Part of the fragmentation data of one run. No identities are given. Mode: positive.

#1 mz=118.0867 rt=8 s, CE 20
118.0980 100

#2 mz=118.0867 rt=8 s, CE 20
118.0827 100

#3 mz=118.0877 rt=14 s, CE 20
104.3021 48
118.0893 100

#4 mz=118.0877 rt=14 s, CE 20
111.1502 100

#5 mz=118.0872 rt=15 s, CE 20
105.3372 73
118.0877 100

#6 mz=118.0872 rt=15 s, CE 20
118.0919 100

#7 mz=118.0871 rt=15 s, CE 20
104.1048 42
112.7659 17
118.0895 100

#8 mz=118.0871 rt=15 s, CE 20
118.0787 17
118.0901 100

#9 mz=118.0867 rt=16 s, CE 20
118.0830 100
118.0915 87

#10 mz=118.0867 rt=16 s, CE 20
118.0904 100

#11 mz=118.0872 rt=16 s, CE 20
101.0109 21
108.0716 21
118.0843 100

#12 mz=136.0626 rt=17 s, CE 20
119.0336 21
119.0431 31
136.0616 100

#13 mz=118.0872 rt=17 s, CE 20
118.0889 100

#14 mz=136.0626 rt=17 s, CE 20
119.0380 100
120.0457 40
136.0652 42

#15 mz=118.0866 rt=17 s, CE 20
108.7805 5
118.0862 100

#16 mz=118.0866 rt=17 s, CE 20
118.0859 100

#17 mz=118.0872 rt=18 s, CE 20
104.4662 100
118.0843 79

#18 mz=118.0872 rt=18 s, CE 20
118.0797 100
118.0861 33

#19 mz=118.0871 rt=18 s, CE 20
108.7891 35
109.2260 48
118.0852 100

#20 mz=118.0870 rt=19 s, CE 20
101.8383 100
105.1456 81
106.7327 62
118.0874 78

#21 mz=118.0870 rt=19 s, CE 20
118.0735 25
118.0915 100

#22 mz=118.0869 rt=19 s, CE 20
118.0842 100
118.0949 89

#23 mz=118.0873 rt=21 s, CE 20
105.9490 98
118.0867 100

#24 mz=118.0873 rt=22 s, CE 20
118.0922 100

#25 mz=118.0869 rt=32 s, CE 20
118.0843 100

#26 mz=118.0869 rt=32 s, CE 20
118.0880 100

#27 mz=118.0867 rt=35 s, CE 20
118.0867 100

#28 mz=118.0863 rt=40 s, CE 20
118.0911 100

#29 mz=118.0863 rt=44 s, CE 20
100.7104 89
118.0850 100

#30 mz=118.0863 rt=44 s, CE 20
118.0932 100

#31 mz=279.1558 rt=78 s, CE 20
120.8753 2
121.0287 8
121.0590 3
123.1168 2
133.1025 2
135.1094 2
147.0567 2
149.0175 56
149.0248 100
149.1360 3
150.0228 5
150.9906 3
151.0765 2
163.0768 5
201.0525 2
207.0853 2
208.0984 6
214.2003 3

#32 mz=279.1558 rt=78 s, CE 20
100.9278 4
109.0630 3
119.0844 2
121.0251 3
121.1079 2
122.0243 3
123.0795 4
123.0858 4
126.0688 4
143.0845 3
148.9178 8
149.0212 100
157.1001 3
198.2478 4
201.0338 2

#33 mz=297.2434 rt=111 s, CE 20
105.0724 69
111.0465 24
117.0743 20
121.0984 100
123.0877 30
123.1242 38
125.0996 28
131.0863 84
133.0989 30
133.1040 62
135.1152 22
136.1223 22
141.0949 20
163.0826 26
172.1032 22
219.1308 32

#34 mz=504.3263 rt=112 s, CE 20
263.0364 13
263.0491 37
319.0996 27
319.1138 33
319.1295 10
320.1107 5
374.3324 8
375.1526 25
375.1758 100
375.1922 24
376.1629 15
376.1825 15
377.1664 5
431.2348 35
432.2278 4
432.2545 4
487.2993 31
488.3083 5

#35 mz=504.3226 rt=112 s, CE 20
263.0408 14
263.0511 23
264.0505 4
319.1118 55
320.0998 9
320.1249 7
375.1696 100
376.1791 24
377.1608 3
377.1825 3
378.9093 3
381.2047 3
431.2395 38
432.2446 6
487.2969 19
487.3204 5
488.3029 11
489.3211 4

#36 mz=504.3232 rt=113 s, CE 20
173.9979 3
184.0759 6
263.0399 13
263.0504 19
263.0647 5
264.0677 3
315.0223 4
319.1121 43
320.1065 12
321.1266 4
375.1638 64
375.1790 100
376.1785 31
431.2361 38
432.2463 9
487.2976 21
487.3323 5
488.3146 7

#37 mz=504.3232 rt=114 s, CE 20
263.0457 34
263.0591 11
293.2507 3
319.1048 38
320.1197 6
343.2547 3
375.1781 100
376.1889 8
378.1591 5
413.9133 5
431.2264 31
431.2595 6
432.2402 3
432.2570 6
433.2280 3
487.2762 5
487.2944 9
487.3134 3

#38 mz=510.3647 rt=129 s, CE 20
104.1135 100
109.0268 16
109.0350 25
121.1045 20
165.1617 15
165.1743 35
184.0772 33
193.2002 24
239.2384 80
240.2323 26
257.2514 33
258.2549 21
313.2747 64
314.2901 56
331.2886 17
383.2757 46
383.3033 45
401.2931 27

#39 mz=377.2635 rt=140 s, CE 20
107.0899 21
111.0093 17
170.8871 14
177.1271 16
234.8715 17
235.0873 17
251.0477 19
256.1652 14
265.0698 22
308.8375 15
316.0773 28
335.2892 30
377.2614 100

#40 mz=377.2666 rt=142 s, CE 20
111.0487 31
111.0815 28
121.0951 38
135.1141 42
159.1227 37
164.1533 66
176.0580 52
201.1167 29
210.1772 37
302.2029 85
377.2621 100

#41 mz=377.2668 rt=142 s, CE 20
109.1051 100
111.9807 28
119.0860 24
142.0929 29
143.0818 34
157.0858 33
164.8647 30
186.9854 79
209.1381 43
215.1515 26
235.1329 28
333.3256 38
335.2679 45

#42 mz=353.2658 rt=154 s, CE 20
103.0804 100
110.1027 39
111.0847 93
111.1218 51
123.1156 43
133.1024 45
135.1170 52
139.0328 30
149.1305 27
151.1433 27
168.0600 34
175.1480 73
175.1820 48
181.0797 28
237.2174 28
336.2509 27
337.1653 55

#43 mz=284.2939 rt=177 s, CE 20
102.0999 12
105.0710 12
106.0784 24
116.1038 16
119.0854 9
123.0806 33
133.0664 12
137.1329 15
139.0731 11
151.0775 9
151.1175 10
177.0591 8
177.0931 11
207.2151 14
229.2422 15
238.2223 11
284.2970 100

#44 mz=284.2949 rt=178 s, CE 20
102.0978 16
107.0905 6
115.0752 15
116.1047 6
121.0681 6
123.0697 15
125.0716 6
127.1213 8
128.0716 6
137.0961 5
139.0748 21
141.0577 8
189.0835 6
198.1326 6
200.2094 11
244.8777 7
284.2984 100

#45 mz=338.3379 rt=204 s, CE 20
101.0795 25
107.0773 99
107.0887 31
109.1014 27
123.1197 37
125.1052 18
125.1392 18
135.1191 100
139.1084 20
149.1352 50
151.1499 18
159.1213 27
199.0934 47
297.3395 53
303.3049 27
304.3139 52
321.3300 21
322.2213 17

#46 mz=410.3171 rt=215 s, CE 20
107.0910 10
123.0841 11
123.1209 19
135.1155 14
150.0672 35
151.0771 100
152.0893 28
164.0804 11
187.1227 21
189.0939 37
190.1046 9
192.1144 9
202.1204 8
203.0946 12
218.1298 11
227.1378 10
231.1144 8
394.0389 29

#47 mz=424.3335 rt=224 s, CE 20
107.0835 35
109.1032 16
121.0596 15
121.1031 8
137.0944 7
137.1027 7
149.0152 10
164.0859 35
165.0864 61
165.0932 100
166.0958 10
189.1274 8
203.1110 24
205.1223 8
220.1483 11
257.1585 9
381.0201 7
424.3351 22

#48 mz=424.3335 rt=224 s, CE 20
107.0851 10
109.1054 6
110.1066 5
121.1035 7
127.1030 6
137.1032 6
147.1103 5
164.0754 7
164.0864 21
165.0809 93
165.0936 100
166.1060 6
177.0914 6
178.0964 5
203.1061 49
204.1039 6
205.1191 20
205.1315 13

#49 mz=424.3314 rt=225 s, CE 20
105.0725 8
109.1030 7
122.0732 6
137.0906 10
137.1002 5
145.1010 5
149.1317 6
163.1644 53
164.0858 19
165.0909 100
166.0967 14
173.1371 5
190.1042 4
203.1001 19
204.0893 10
205.1253 11
241.1960 8
370.3002 5

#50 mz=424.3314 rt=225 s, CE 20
109.1068 8
135.1161 6
136.0905 9
164.0733 14
164.0886 15
165.0931 100
166.0954 11
177.0848 6
186.1122 25
189.0967 10
190.0937 10
203.1113 19
204.1137 10
205.1197 10
207.1407 7
214.1002 8
261.2465 7
424.3297 15

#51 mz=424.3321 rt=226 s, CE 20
107.0875 12
109.1010 10
111.0439 4
120.0885 11
121.1110 5
129.0763 5
138.1063 4
139.0743 7
150.0952 7
164.0854 40
165.0930 100
190.0946 6
191.1001 19
193.9510 10
203.0731 13
203.1037 21
205.1220 5
245.1536 7

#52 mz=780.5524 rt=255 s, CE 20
124.9968 4
133.1131 3
146.9845 23
184.0754 100
443.3921 3
575.5004 7
575.5207 4
597.4876 32
598.4863 5
598.5054 9
721.4630 28
722.4784 6
722.5262 8
780.5457 58

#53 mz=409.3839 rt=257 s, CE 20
109.0644 22
109.1048 43
110.1191 26
119.0822 20
121.0588 36
121.0990 100
123.1256 25
147.1132 22
149.1350 28
159.1178 56
161.1195 27
175.1536 20
203.1870 32
213.1616 21
244.2163 24
273.2543 21
341.3100 19
409.3886 44

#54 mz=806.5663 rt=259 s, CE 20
146.9848 35
292.7715 4
512.2725 3
536.2884 2
601.4918 3
601.5118 5
601.5456 8
602.5130 3
623.5076 38
624.5016 21
625.5031 3
652.6453 4
747.4871 35
747.5215 8
747.5681 3
748.4636 7
748.4882 18
806.5609 100

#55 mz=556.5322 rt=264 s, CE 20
108.1030 12
135.1233 5
136.1226 4
252.2795 7
264.1379 8
264.2493 8
264.2676 8
270.2731 5
282.2691 7
282.2841 22
300.2912 19
318.3094 9
520.4924 5
521.5071 7
538.5269 33
539.5062 22
539.5335 7
540.6804 100

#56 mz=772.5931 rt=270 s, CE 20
145.0584 18
165.1710 9
166.1676 10
184.0744 100
239.2311 10
239.2422 12
245.2323 12
258.2545 10
263.2298 10
263.2444 19
313.2710 8
383.2883 11
401.2823 51
575.5112 9
737.5536 17
760.5786 10
761.5767 12
766.5114 20

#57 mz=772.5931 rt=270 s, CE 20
107.0464 25
127.0444 16
146.9816 34
184.0730 100
184.0870 48
185.0753 12
194.9880 52
239.2379 32
245.2263 27
263.2389 15
313.2895 15
338.2931 11
355.2771 12
401.2994 32
402.2859 44
575.5074 15
576.5116 11
578.5511 12

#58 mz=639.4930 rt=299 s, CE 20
121.1042 1
147.1175 1
164.9214 1
189.1543 1
303.2252 1
303.2573 1
323.1998 1
337.2668 2
338.2740 1
359.2496 1
360.2740 1
380.3400 8
380.3923 1
414.8147 2
542.5682 1
602.5109 1
627.3931 1
639.4929 100

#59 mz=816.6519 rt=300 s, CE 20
184.0728 42
184.0826 15
185.0784 16
245.2252 12
262.2601 13
280.2642 28
399.3530 5
618.6014 6
619.5975 21
636.5921 77
637.5912 52
638.5762 7
638.6139 11
654.5809 58
654.6071 100
655.5965 55
656.6105 18
798.6555 10

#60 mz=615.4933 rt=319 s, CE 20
123.1031 1
147.1218 2
175.1563 3
191.1714 1
247.2518 2
264.2739 3
303.2214 2
321.2640 3
340.2758 2
370.3596 1
415.3449 1
424.2490 1
527.4905 2
578.5787 8
581.1475 5
595.5828 3
596.5621 2
615.5007 100

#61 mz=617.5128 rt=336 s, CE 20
133.0843 1
278.2928 4
305.2444 2
316.2825 1
339.0110 2
341.2877 2
361.2612 3
617.5187 100

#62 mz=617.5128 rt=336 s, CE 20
147.1103 2
203.1059 2
203.1760 1
271.2627 2
314.2837 1
315.2605 18
339.2801 5
341.2844 2
350.0572 3
361.2621 3
617.5050 100

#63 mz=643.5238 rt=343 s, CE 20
110.0995 2
199.1767 1
247.2416 1
285.2397 1
339.2764 3
361.2693 1
520.6168 1
538.4826 1
607.5469 1
632.2201 3
632.6328 1
643.5175 100

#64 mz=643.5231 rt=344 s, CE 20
115.0874 1
339.3025 2
340.2845 2
341.3141 1
359.2518 2
497.0702 1
557.6756 2
606.5245 3
643.5217 100

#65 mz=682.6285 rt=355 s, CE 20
192.1678 20
235.2350 17
262.2440 15
262.2650 41
262.2771 32
263.2496 72
280.2549 40
280.2673 42
281.2683 14
298.2762 24
385.3857 18
406.8315 34
647.6220 28
664.5855 100
664.6466 88
665.6204 35
665.6503 31
682.6321 98

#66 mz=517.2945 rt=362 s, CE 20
174.9642 12
175.9757 26
175.9836 10
176.9657 5
177.9741 25
178.9771 3
243.0332 2
244.0269 9
244.0369 20
245.0253 4
245.0371 6
246.0394 37
247.0431 4
311.0964 4
312.1096 4
313.0820 5
313.0936 2
517.2911 100

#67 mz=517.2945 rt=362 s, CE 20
174.9696 2
175.9751 44
175.9889 7
176.9661 8
177.9590 8
177.9732 42
243.0270 4
244.0388 37
244.1030 4
245.0360 3
245.0500 3
246.0378 41
247.0487 4
257.0299 7
311.1006 3
314.0954 4
381.1494 2
517.2921 100

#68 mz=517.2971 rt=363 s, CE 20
124.1168 3
174.9658 11
175.9771 43
176.9677 6
177.9758 26
243.0290 3
243.0424 2
244.0289 37
244.0426 25
245.0395 6
245.0483 3
246.0400 45
247.0424 3
311.0995 2
312.0999 3
313.0990 2
314.0952 3
517.2986 100

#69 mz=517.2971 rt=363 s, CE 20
174.9686 4
175.9749 33
176.9672 3
177.9775 39
244.0313 13
244.0416 31
244.1135 3
244.1521 2
245.0225 3
245.0337 2
245.0470 3
246.0372 30
247.0457 3
313.0853 3
313.1018 2
314.0957 3
314.1114 2
517.2974 100

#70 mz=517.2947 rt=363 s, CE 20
174.9704 2
175.9760 26
176.9710 5
177.9729 20
177.9855 4
178.9791 2
244.0379 40
245.0417 4
246.0363 28
246.7545 1
247.0415 3
257.0402 1
311.0864 4
313.1063 2
314.1056 2
380.1602 1
414.2750 4
517.2965 100

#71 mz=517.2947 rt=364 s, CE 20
133.0821 2
174.9709 5
175.9755 31
176.9718 6
176.9823 4
177.9760 40
178.9761 2
243.0297 3
244.0356 42
245.0334 4
246.0199 8
246.0383 30
247.0353 1
257.0400 5
264.0711 2
311.0822 3
312.0981 3
517.2961 100

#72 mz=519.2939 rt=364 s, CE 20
175.9659 2
175.9782 6
176.9622 1
176.9761 4
177.9632 7
177.9763 30
178.9764 3
244.0388 6
245.0438 4
246.0358 36
247.0373 1
313.0875 2
314.0067 1
314.1070 1
327.1483 2
511.3455 1
517.2999 3
519.2941 100

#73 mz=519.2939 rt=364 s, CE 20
175.9745 8
176.9660 3
176.9786 2
177.9762 36
244.0356 9
245.0262 6
245.0430 6
246.0391 50
247.0399 1
312.0910 1
313.0928 5
327.1068 2
366.1554 2
517.2939 3
519.2953 100

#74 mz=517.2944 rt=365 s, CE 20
135.1304 3
174.9693 8
175.9759 31
176.9760 3
177.9738 41
178.9767 2
231.0264 5
243.0342 2
244.0363 44
245.0492 2
246.0363 41
247.0386 5
250.2140 2
311.0859 2
314.0991 2
333.7079 2
403.7902 2
517.2914 100

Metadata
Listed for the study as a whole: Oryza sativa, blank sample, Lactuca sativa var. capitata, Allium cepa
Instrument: Waters Xevo G2 Q-Tof
Sample: cultivar: Tachisuzuka; tissue: caryopsis; organism: Oryza sativa
Data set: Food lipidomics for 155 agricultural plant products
